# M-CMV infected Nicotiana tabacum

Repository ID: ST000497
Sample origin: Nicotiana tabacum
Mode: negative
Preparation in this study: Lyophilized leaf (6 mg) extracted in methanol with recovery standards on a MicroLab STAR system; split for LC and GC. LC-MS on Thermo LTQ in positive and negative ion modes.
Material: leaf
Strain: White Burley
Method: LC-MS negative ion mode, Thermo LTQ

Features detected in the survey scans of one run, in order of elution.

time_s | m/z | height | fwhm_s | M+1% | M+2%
206 | 469.2 | 1.1e3 | 4 | - | -
206 | 821.3 | 1.1e3 | 3 | - | -
206 | 366.3 | 9.0e2 | 4 | - | -
206 | 724.5 | 7.6e2 | 8 | - | -
206 | 243.0 | 4.6e3 | 3 | - | -
206 | 819.2 | 1.8e3 | 2 | 49 | -
206 | 220.1 | 1.6e3 | 2 | - | -
206 | 360.8 | 8.9e2 | 4 | - | -
206 | 365.2 | 7.7e2 | 3 | - | -
206 | 464.6 | 7.4e2 | 1 | - | -
207 | 344.3 | 1.1e3 | 12 | - | -
207 | 356.8 | 9.5e2 | 6 | - | -
207 | 979.4 | 7.8e2 | 4 | - | -
207 | 263.2 | 2.4e3 | 2 | - | -
207 | 569.4 | 1.2e3 | 2 | 46 | -
207 | 178.1 | 1.2e3 | 3 | - | -
207 | 373.0 | 1.0e3 | 2 | - | -
207 | 619.0 | 8.8e2 | 5 | - | -
207 | 268.2 | 8.5e2 | 4 | - | -
207 | 510.3 | 7.5e2 | 8 | - | -
207 | 837.3 | 7.1e3 | 2 | 34 | 22
207 | 245.0 | 4.5e3 | 2 | - | -
207 | 273.0 | 1.0e3 | 7 | - | -
207 | 452.7 | 9.9e2 | 5 | - | -
207 | 237.1 | 7.9e2 | 5 | - | -
208 | 479.3 | 1.1e3 | 5 | 37 | -
208 | 307.1 | 8.9e2 | 12 | - | -
208 | 404.4 | 8.8e2 | 8 | - | -
208 | 411.0 | 7.1e3 | 2 | 21 | -
208 | 343.2 | 4.2e3 | 5 | - | -
208 | 317.3 | 2.4e3 | 2 | - | -
208 | 404.0 | 1.5e3 | 4 | 43 | -
208 | 477.2 | 1.4e3 | 2 | - | -
208 | 402.1 | 1.3e3 | 5 | - | -
208 | 311.2 | 1.2e3 | 10 | - | -
208 | 560.7 | 8.9e2 | 5 | - | -
208 | 538.5 | 8.3e2 | 4 | - | -
208 | 664.8 | 7.9e2 | 2 | - | -
209 | 954.3 | 1.5e3 | 2 | - | -
209 | 389.4 | 1.0e3 | 2 | - | -
209 | 803.3 | 9.0e2 | 5 | - | -
209 | 288.9 | 7.1e2 | 10 | - | -
209 | 252.1 | 3.1e3 | 3 | - | -
209 | 517.2 | 7.5e2 | 6 | - | -
210 | 142.1 | 5.6e3 | 2 | - | -
210 | 519.2 | 3.5e3 | 2 | - | -
210 | 315.3 | 1.9e3 | 2 | 30 | -
210 | 549.3 | 1.8e3 | 3 | - | -
210 | 355.0 | 1.5e3 | 2 | 35 | -
210 | 357.1 | 1.3e3 | 3 | - | -
210 | 514.5 | 1.1e3 | 4 | - | -
210 | 488.4 | 8.7e2 | 15 | - | -
210 | 578.6 | 7.2e2 | 4 | - | -
210 | 444.4 | 2.0e3 | 2 | 34 | -
210 | 323.2 | 1.0e3 | 5 | - | -
210 | 525.3 | 9.3e2 | 2 | 51 | -
211 | 601.0 | 2.8e3 | 1 | 38 | 20
211 | 287.1 | 1.1e3 | 4 | - | -
211 | 282.3 | 9.8e2 | 10 | - | -
211 | 625.3 | 8.4e2 | 6 | - | -
211 | 666.1 | 7.8e2 | 3 | - | -
212 | 684.4 | 2.4e3 | 3 | 35 | -
212 | 484.2 | 1.7e3 | 2 | - | -
212 | 365.4 | 1.1e3 | 1 | - | -
212 | 485.1 | 8.9e2 | 3 | - | -
212 | 478.3 | 7.5e2 | 7 | - | -
212 | 547.2 | 7.4e2 | 5 | - | -
212 | 356.6 | 7.2e2 | 8 | - | -
212 | 144.1 | 5.8e3 | 4 | - | -
212 | 486.3 | 1.1e3 | 8 | - | -
212 | 456.5 | 8.3e2 | 5 | - | -
212 | 675.2 | 8.2e2 | 3 | - | -
212 | 639.5 | 7.3e2 | 9 | - | -
213 | 442.3 | 2.6e3 | 2 | 37 | -
213 | 154.1 | 2.6e3 | 3 | - | -
213 | 884.5 | 1.3e3 | 2 | 53 | -
213 | 330.2 | 1.2e3 | 2 | - | -
213 | 647.1 | 1.0e3 | 5 | 61 | -
213 | 326.3 | 7.8e2 | 7 | - | -
213 | 383.3 | 7.3e2 | 2 | - | -
213 | 238.9 | 4.0e3 | 2 | - | -
213 | 195.1 | 1.5e3 | 4 | - | -
213 | 328.3 | 1.0e3 | 3 | - | -
213 | 397.1 | 1.0e3 | 8 | - | -
213 | 236.3 | 9.4e2 | 6 | - | -
213 | 390.9 | 9.2e2 | 6 | - | -
213 | 280.4 | 8.2e2 | 5 | - | -
213 | 510.5 | 7.6e2 | 6 | - | -
214 | 263.1 | 1.5e3 | 3 | - | -
214 | 273.0 | 1.2e3 | 6 | - | -
214 | 536.3 | 1.1e3 | 6 | - | -
214 | 515.4 | 1.1e3 | 3 | - | -
214 | 334.5 | 9.4e2 | 9 | - | -
214 | 604.3 | 7.3e2 | 4 | - | -
214 | 111.2 | 2.5e3 | 21 | - | -
214 | 314.3 | 1.5e3 | 3 | - | -
215 | 241.1 | 3.6e3 | 4 | - | -
215 | 243.0 | 3.1e3 | 3 | - | -
215 | 411.3 | 1.0e3 | 7 | - | -
215 | 509.5 | 8.8e2 | 7 | - | -
215 | 605.1 | 7.9e2 | 5 | 59 | -
215 | 304.5 | 7.1e2 | 8 | - | -
215 | 396.3 | 7.1e2 | 10 | - | -
215 | 573.3 | 3.8e3 | 3 | 29 | -
215 | 286.2 | 2.7e3 | 2 | - | -
215 | 731.0 | 2.1e3 | 2 | - | -
215 | 507.4 | 2.1e3 | 2 | 41 | -
215 | 190.2 | 1.7e3 | 5 | - | -
215 | 518.5 | 1.1e3 | 4 | - | -
215 | 520.2 | 1.0e3 | 4 | 47 | -
215 | 585.5 | 9.9e2 | 2 | - | -
215 | 623.4 | 8.1e2 | 4 | - | -
215 | 417.2 | 7.6e2 | 6 | - | -
216 | 189.0 | 3.1e3 | 2 | - | -
216 | 341.3 | 2.6e3 | 4 | 36 | -
216 | 490.4 | 2.1e3 | 3 | - | -
216 | 491.4 | 1.3e3 | 6 | - | -
216 | 355.2 | 1.2e3 | 6 | - | -
216 | 519.6 | 9.1e2 | 4 | - | -
216 | 522.1 | 8.5e2 | 3 | - | -
216 | 340.4 | 7.4e2 | 3 | - | -
216 | 299.2 | 3.8e3 | 2 | - | -
216 | 535.3 | 1.7e3 | 5 | - | -
216 | 608.6 | 1.5e3 | 3 | 43 | -
216 | 851.4 | 1.4e3 | 6 | - | -
216 | 238.4 | 1.3e3 | 7 | - | -
216 | 260.0 | 1.0e3 | 2 | - | -
216 | 449.3 | 1.0e3 | 3 | - | -
216 | 261.1 | 9.4e2 | 18 | - | -
216 | 383.2 | 9.1e2 | 4 | - | -
216 | 323.1 | 9.0e2 | 5 | - | -
216 | 392.9 | 7.2e2 | 2 | - | -
216 | 624.6 | 7.1e2 | 7 | - | -
217 | 835.4 | 6.7e3 | 2 | 51 | -
217 | 983.4 | 2.2e3 | 6 | - | -
217 | 373.1 | 1.4e3 | 4 | - | -
217 | 461.3 | 1.2e3 | 2 | - | -
217 | 399.0 | 8.7e2 | 6 | - | -
217 | 316.9 | 7.7e2 | 4 | - | -
217 | 451.4 | 1.2e3 | 3 | - | -
217 | 938.3 | 1.0e3 | 3 | - | -
217 | 616.2 | 8.7e2 | 5 | - | -
217 | 617.2 | 7.1e2 | 12 | - | -
218 | 237.0 | 1.1e3 | 12 | - | -
218 | 364.2 | 1.0e3 | 6 | - | -
218 | 328.4 | 7.3e2 | 2 | - | -
218 | 789.2 | 2.2e3 | 2 | - | -
218 | 331.2 | 1.1e3 | 6 | 34 | -
218 | 394.3 | 8.7e2 | 3 | - | -
218 | 852.4 | 7.5e2 | 5 | - | -
218 | 405.2 | 7.1e2 | 12 | - | -
218 | 421.0 | 7.0e2 | 7 | - | -
219 | 413.2 | 5.7e3 | 2 | 20 | -
219 | 456.7 | 2.9e3 | 3 | - | -
219 | 393.4 | 1.2e3 | 2 | - | -
219 | 479.0 | 1.2e3 | 3 | - | -
219 | 454.5 | 1.0e3 | 4 | - | -
219 | 597.4 | 8.4e2 | 9 | - | -
219 | 658.3 | 7.8e2 | 3 | - | -
219 | 204.1 | 1.5e3 | 3 | - | -
219 | 493.5 | 1.4e3 | 3 | - | -
219 | 601.2 | 1.3e3 | 2 | - | -
219 | 379.2 | 1.2e3 | 4 | - | -
219 | 453.3 | 1.2e3 | 3 | - | -
219 | 492.5 | 8.1e2 | 5 | - | -
219 | 194.1 | 7.2e2 | 10 | - | -
219 | 598.3 | 7.0e2 | 7 | - | -
220 | 444.4 | 4.7e3 | 2 | 33 | -
220 | 494.0 | 2.7e3 | 3 | 39 | -
220 | 883.8 | 2.1e3 | 2 | 46 | -
220 | 315.2 | 1.9e3 | 3 | - | -
220 | 842.5 | 1.4e3 | 3 | - | -
220 | 333.1 | 8.4e2 | 7 | - | -
220 | 291.2 | 7.6e2 | 3 | - | -
220 | 517.3 | 7.5e2 | 6 | - | -
220 | 698.4 | 6.7e3 | 3 | 37 | 12
220 | 461.4 | 5.4e3 | 2 | 20 | -
220 | 865.0 | 2.4e3 | 3 | 36 | 28
220 | 858.7 | 2.3e3 | 2 | - | -
220 | 896.4 | 1.9e3 | 2 | - | -
220 | 895.5 | 1.8e3 | 2 | - | -
220 | 468.5 | 1.5e3 | 2 | - | -
220 | 471.4 | 1.2e3 | 3 | - | -
220 | 316.2 | 9.3e2 | 3 | - | -
220 | 385.2 | 8.9e2 | 8 | - | -
220 | 883.4 | 8.5e2 | 4 | - | -
220 | 882.6 | 7.5e2 | 2 | - | -
220 | 906.3 | 7.2e2 | 2 | 47 | -
221 | 483.3 | 3.4e3 | 2 | 23 | -
221 | 499.1 | 1.8e3 | 2 | - | -
221 | 853.3 | 1.4e3 | 4 | - | -
221 | 984.4 | 1.3e3 | 3 | - | -
221 | 407.2 | 1.2e3 | 2 | - | -
221 | 758.3 | 7.8e2 | 4 | - | -
221 | 160.4 | 2.6e3 | 3 | - | -
221 | 289.1 | 2.5e3 | 2 | 33 | -
221 | 258.5 | 1.0e3 | 4 | - | -
221 | 376.3 | 8.5e2 | 5 | - | -
221 | 417.8 | 7.1e2 | 3 | - | -
222 | 446.4 | 3.5e3 | 2 | 27 | -
